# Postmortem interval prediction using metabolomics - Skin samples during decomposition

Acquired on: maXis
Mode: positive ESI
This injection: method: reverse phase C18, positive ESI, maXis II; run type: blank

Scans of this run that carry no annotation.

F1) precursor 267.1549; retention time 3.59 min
101.0633/19  150.9377/10  188.0517/11  218.0772/13
231.2175/16  235.0981/11  243.0224/13  245.0569/12
247.2458/20  249.1788/5  250.1941/12  263.0062/13
263.0495/10  265.1473/19  265.2513/11  267.1548/100

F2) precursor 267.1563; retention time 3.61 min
105.0369/8  142.9847/8  203.0912/6  205.1116/11
209.1183/27  212.9831/12  215.0189/13  218.1051/10
235.0917/18  238.0884/14  241.0267/9  243.0869/12
244.0668/19  245.0298/34  248.2477/5  249.1277/16
263.0672/16  263.8815/5  265.2230/14  267.1528/100

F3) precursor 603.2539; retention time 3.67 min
117.0727/12  183.1287/6  209.0598/9  246.8866/7
261.0884/16  263.1101/6  268.0635/8  285.0616/17
290.0927/6  295.0813/4  307.0337/5  311.1515/6
313.2108/5  316.1293/6  326.9655/5  335.0911/5
337.0564/8  337.0855/14  337.1057/19  338.0626/6
340.2344/4  350.1651/10  352.9854/3  365.0105/8
365.0620/12  365.1350/100  366.0671/3  366.1401/21
367.1459/11  385.1202/6  391.0316/7  408.9810/6
409.0596/8  529.2994/3  545.8975/8  563.3973/7

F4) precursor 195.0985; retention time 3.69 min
149.1209/6  195.0969/100

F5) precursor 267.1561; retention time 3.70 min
83.0872/14  85.0969/19  105.0383/17  181.1570/18
182.0588/13  190.1319/13  196.9978/16  199.0487/12
199.8064/5  206.9986/7  227.1265/5  229.0707/15
231.1419/18  233.0464/12  237.0545/12  243.0236/7
245.0381/17  247.0911/15  247.1446/15  249.0352/9
251.1330/5  265.2555/12  267.1544/100

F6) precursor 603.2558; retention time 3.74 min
195.0818/6  211.0448/5  219.1418/7  241.1256/7
243.0982/8  253.0153/7  259.0992/8  261.1142/42
267.1379/8  286.9964/4  289.1199/5  291.2000/9
319.1933/5  337.0233/8  337.0850/16  337.1121/25
337.2085/7  338.1181/14  339.2163/6  365.1296/100
366.0825/6  366.1426/24  367.0691/4  367.1105/10
411.1267/5  430.2349/5  430.9754/9  447.1595/5
457.1501/7  460.0831/8  503.3709/6  546.9725/5
565.1544/5  571.2049/6  586.0016/9  599.4170/7

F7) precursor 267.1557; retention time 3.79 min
91.0538/17  95.0862/25  99.0392/10  125.1261/10
137.1352/9  150.0279/8  155.1072/21  167.1721/13
174.9947/16  177.0066/8  179.0083/8  183.0958/10
191.1205/14  199.0231/14  231.1261/11  232.9898/14
248.2479/11  249.1362/14  251.1727/17  265.1529/8
265.2502/10  267.1525/100

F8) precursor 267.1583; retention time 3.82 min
125.9876/11  163.0504/11  168.1111/11  225.0317/8
237.1156/8  239.0688/12  243.0627/8  245.0248/6
249.1327/13  249.1526/10  250.0957/9  267.1554/100

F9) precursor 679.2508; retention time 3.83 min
336.9938/1  337.1028/54  338.1093/8  339.1130/3
364.9932/1  365.1364/100  366.1389/29  367.1414/6

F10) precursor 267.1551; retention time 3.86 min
91.0609/49  99.0799/73  105.0510/60  149.1066/84
163.1454/62  207.2186/82  227.0416/59  243.0672/81
245.0470/58  247.0787/100  251.1627/38  263.0362/47
265.1336/66

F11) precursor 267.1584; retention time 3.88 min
138.1032/76  140.1125/61  141.1353/68  150.1203/65
153.0064/36  180.9841/48  181.1465/76  199.0451/83
226.1554/74  245.0679/85  247.0742/36  247.0857/49
249.1778/38  261.0352/69  261.1190/27  263.0457/68
263.0684/34  265.2549/100

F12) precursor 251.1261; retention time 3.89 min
84.9553/26  217.0795/21  247.0668/27  247.0885/21
251.1296/100

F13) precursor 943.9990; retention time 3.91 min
163.0645/11  187.1025/7  209.0849/11  223.1378/9
233.0794/11  243.0475/8  261.1019/11  275.1731/10
293.0686/8  308.9939/10  338.0854/6  339.1219/9
351.2059/7  358.9245/4  423.0229/9  501.3025/6
511.1562/6  568.1775/8  579.2679/7  601.3796/11
610.3486/13  634.9684/8  659.9941/7  673.4114/9
690.3455/9  693.1135/7  745.2422/7  771.0106/5
779.8027/5  809.2614/5  815.4268/11  821.7429/11
880.9639/4  885.5578/6  905.3011/8  944.0021/100

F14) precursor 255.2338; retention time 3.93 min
95.0874/27  105.0340/12  117.0936/19  141.1333/12
143.1126/26  151.0948/31  153.0009/14  153.1291/20
153.1934/7  163.0790/100  167.1409/20  171.1352/20
185.1527/14  195.0830/20  212.1583/27  219.1903/35
220.2071/20  237.1913/15  237.2115/19  238.1938/14

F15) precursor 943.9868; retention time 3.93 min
159.1219/12  175.1156/12  185.0765/12  217.0679/13
219.0991/8  251.1193/10  278.1647/10  296.1461/5
331.2193/9  337.0589/12  337.1062/11  338.0737/8
408.9251/8  432.9388/12  455.1240/8  482.7709/16
485.0731/11  498.2840/8  521.9594/10  569.3026/4
580.9438/7  611.0802/13  630.8976/7  645.1898/9
649.1521/7  658.3751/6  661.1436/9  716.7762/7
731.1321/10  733.1396/7  780.4377/4  810.4938/9
811.4327/11  890.5685/7  893.4809/7  943.9826/100

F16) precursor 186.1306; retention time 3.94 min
123.1131/18  127.0935/13  128.0402/20  141.0779/22
149.0395/13  163.1147/100  164.1233/21  167.1167/4
167.1501/11  168.1384/15  180.0225/23  181.1157/17
181.9473/7  186.1326/93

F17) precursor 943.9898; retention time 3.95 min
117.0653/9  161.0970/13  233.0845/10  237.1222/12
263.1588/8  281.1351/13  302.9324/8  309.1302/5
317.1751/6  337.0885/12  338.0922/8  365.0065/9
371.1196/9  401.1274/10  407.0613/9  417.1757/8
420.2729/7  475.0932/7  506.3137/5  516.0012/7
548.1060/5  561.3532/6  589.3419/8  601.0325/6
624.1059/7  626.1747/6  634.1176/11  651.2853/6
663.3567/5  771.9755/9  824.3356/8  844.9018/5
902.0312/11  920.9684/11  940.5355/8  944.0018/100

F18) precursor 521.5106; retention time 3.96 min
149.0308/21  160.9929/33  165.0628/15  205.0875/17
219.0449/17  221.1171/13  227.1309/11  228.9033/22
229.0492/16  229.9246/12  233.0540/11  233.0791/13
247.0823/12  267.0623/10  281.1298/14  289.0258/14
289.1267/12  291.9264/12  309.1728/13  312.1722/19
313.0604/16  319.7010/12  325.2114/16  337.1042/100
338.1106/12  339.0934/10  341.0251/11  341.9381/15
350.9407/12  359.1937/13  365.0360/10  389.0786/10
424.4550/16  433.9464/12  453.9695/19  501.4686/14

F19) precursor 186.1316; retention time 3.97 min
99.0789/11  101.0266/7  105.0372/12  139.0764/9
145.0153/8  149.0942/10  163.1189/100  164.0905/11
168.1466/10  170.0853/8  181.0440/8  181.0890/11
181.1247/14  181.9167/10  186.1303/54

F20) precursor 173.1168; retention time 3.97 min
95.0544/27  109.1051/14  110.0977/32  113.1008/29
119.0829/25  139.0792/9  149.9978/17  150.0153/28
155.1121/60  173.1134/100

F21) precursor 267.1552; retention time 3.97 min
171.1166/19  207.1410/27  209.0829/12  210.9824/19
215.0228/24  220.9814/26  222.1450/16  225.1099/15
227.0586/15  245.0540/27  247.0160/23  247.0934/36
249.0233/8  263.0460/19  265.0864/21  265.1103/22
267.1541/100

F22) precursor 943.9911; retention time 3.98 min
115.0750/14  161.0888/9  225.1182/14  229.0105/13
235.0066/10  278.1941/7  317.1666/9  322.0124/10
325.1672/10  337.0720/12  383.0164/12  398.3306/3
399.1776/3  425.2500/6  449.2376/8  461.3089/6
469.2422/10  490.9992/9  498.2567/8  548.8131/8
551.8526/4  629.1968/7  638.7217/7  657.0458/4
663.3320/7  713.9962/6  797.0085/5  813.9381/9
875.9745/6  881.0444/3  901.9056/6  941.2985/7
943.9874/100

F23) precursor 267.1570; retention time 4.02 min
85.1008/15  105.0261/18  109.1041/13  111.1214/15
112.1188/15  151.1139/10  169.0548/12  177.1109/10
205.1572/12  209.1976/12  215.0184/13  215.1821/10
225.1231/8  231.0529/7  243.0009/10  245.0441/11
247.0880/19  263.1116/12  265.1450/13  265.2438/9
267.1546/100

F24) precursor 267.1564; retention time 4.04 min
121.1066/50  150.1197/49  155.1031/46  168.1783/48
179.1855/39  195.1731/58  202.9577/30  229.0785/33
235.0712/19  243.0598/40  245.0446/100  245.0774/59
249.1336/59  251.2124/42  255.0826/60  255.1411/51
263.0345/39  263.0668/47  264.0422/53  265.1962/47

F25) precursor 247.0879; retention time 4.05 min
109.1004/100  178.9971/61  197.0047/99  202.1487/49
215.0080/26  223.0996/69  224.1060/86  228.1971/21

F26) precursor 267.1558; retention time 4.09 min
185.9980/11  189.1664/21  207.0616/20  227.0038/15
231.2186/14  233.1873/13  237.0519/10  243.0294/11
247.0818/16  251.1199/13  263.0900/7  265.0863/9
267.1556/100

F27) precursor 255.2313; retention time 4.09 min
95.0836/16  95.9045/9  109.0970/17  121.1012/22
129.0680/10  137.1319/13  142.9968/16  153.1297/21
163.0764/100  164.0788/18  199.0524/13  213.0577/16
215.0115/11  215.1320/17  227.0555/15  230.0394/15
235.0928/12  237.1214/17  238.1689/17  250.9303/13
253.1819/18

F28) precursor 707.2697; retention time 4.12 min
121.0853/2  193.1001/2  209.1431/2  217.0935/2
243.0911/3  245.1379/3  249.0889/2  272.1636/3
287.2133/2  288.1914/2  333.1545/3  337.0848/7
337.1104/5  363.1830/2  364.9557/2  365.0189/3
365.0799/11  365.1383/100  366.0496/4  366.1460/21
367.1551/4  368.0824/2  378.1592/3  389.1866/3
395.0513/2  413.0913/2  422.1608/2  432.1672/2
481.1353/2  481.2678/2  585.1307/3  593.4434/2
615.3607/2  622.0181/3  661.3309/3  670.1516/2

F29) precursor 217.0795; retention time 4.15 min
105.0353/100  160.9857/39  183.0905/31  197.0185/33
215.0093/27

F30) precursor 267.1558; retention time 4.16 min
99.0800/16  105.0314/22  125.1224/14  168.1326/13
179.0262/8  216.0277/12  223.2041/5  233.0784/10
245.0587/7  246.9931/11  247.2279/11  248.0828/12
248.1601/3  249.1541/10  250.1257/11  250.1555/8
251.1965/14  251.2318/14  263.0759/14  267.1550/100

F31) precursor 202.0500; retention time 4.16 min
97.9848/18  114.0469/13  132.0977/10  137.0906/13
151.1363/16  153.1276/7  178.9913/15  179.0278/13
202.0468/100

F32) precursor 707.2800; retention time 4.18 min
131.0798/4  209.1265/6  217.0307/4  233.0643/4
235.0758/3  244.0854/3  317.0683/2  337.1182/3
338.1055/3  365.0241/4  365.0933/26  365.1359/100
366.1401/27  367.1364/5  381.1023/2  391.2826/2
407.0614/8  408.9672/3  409.0244/2  422.1457/4
426.1246/3  435.1588/2  437.0398/3  449.1610/2
479.0101/2  480.9202/3  491.1353/5  496.1958/4
509.2111/2  515.2910/2  531.2762/3  535.5688/2
571.2220/3  608.1959/3  615.2737/3  631.2086/2

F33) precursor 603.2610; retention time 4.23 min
199.0737/12  215.0097/7  243.0965/9  249.0499/10
261.1100/32  262.0775/8  262.1068/12  263.1372/7
267.0019/4  277.1005/8  282.0015/5  287.1150/8
301.2016/6  319.1967/11  322.9277/10  323.1877/5
337.1053/36  338.1202/8  339.0598/6  339.2182/10
365.0706/12  365.1306/100  366.1326/28  366.1493/30
367.1002/8  367.1400/8  392.0622/8  395.1790/6
407.9780/6  408.0733/14  409.0537/8  416.1106/7
429.1253/6  431.1701/7  456.0739/8  600.0398/12

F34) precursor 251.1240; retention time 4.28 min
111.0823/9  165.1339/14  173.1239/13  193.0944/16
217.0841/17  221.0424/13  222.9661/5  235.1750/16
245.8542/3  247.0687/16  247.1083/17  251.1221/100

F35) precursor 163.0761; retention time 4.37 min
105.0088/62  105.0341/100  127.0557/31

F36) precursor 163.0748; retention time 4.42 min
105.0160/13  105.0340/55  106.0419/14  163.0718/100

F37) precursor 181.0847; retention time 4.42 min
109.1066/14  113.9703/15  122.9980/14  135.1206/16
141.9591/14  157.9707/12  163.1227/11  181.0821/100

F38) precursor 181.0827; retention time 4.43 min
95.0895/12  105.0122/14  112.0412/13  113.9567/11
118.9428/20  157.9738/22  159.9633/17  164.0179/15
165.0961/25  181.0847/100

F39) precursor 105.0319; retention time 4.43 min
104.9549/13  104.9928/4  105.0321/100  105.0718/7

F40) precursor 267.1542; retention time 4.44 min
95.0875/84  173.1233/65  215.0185/76  225.2328/59
246.1034/93  249.1470/74  249.2138/100  250.1429/78
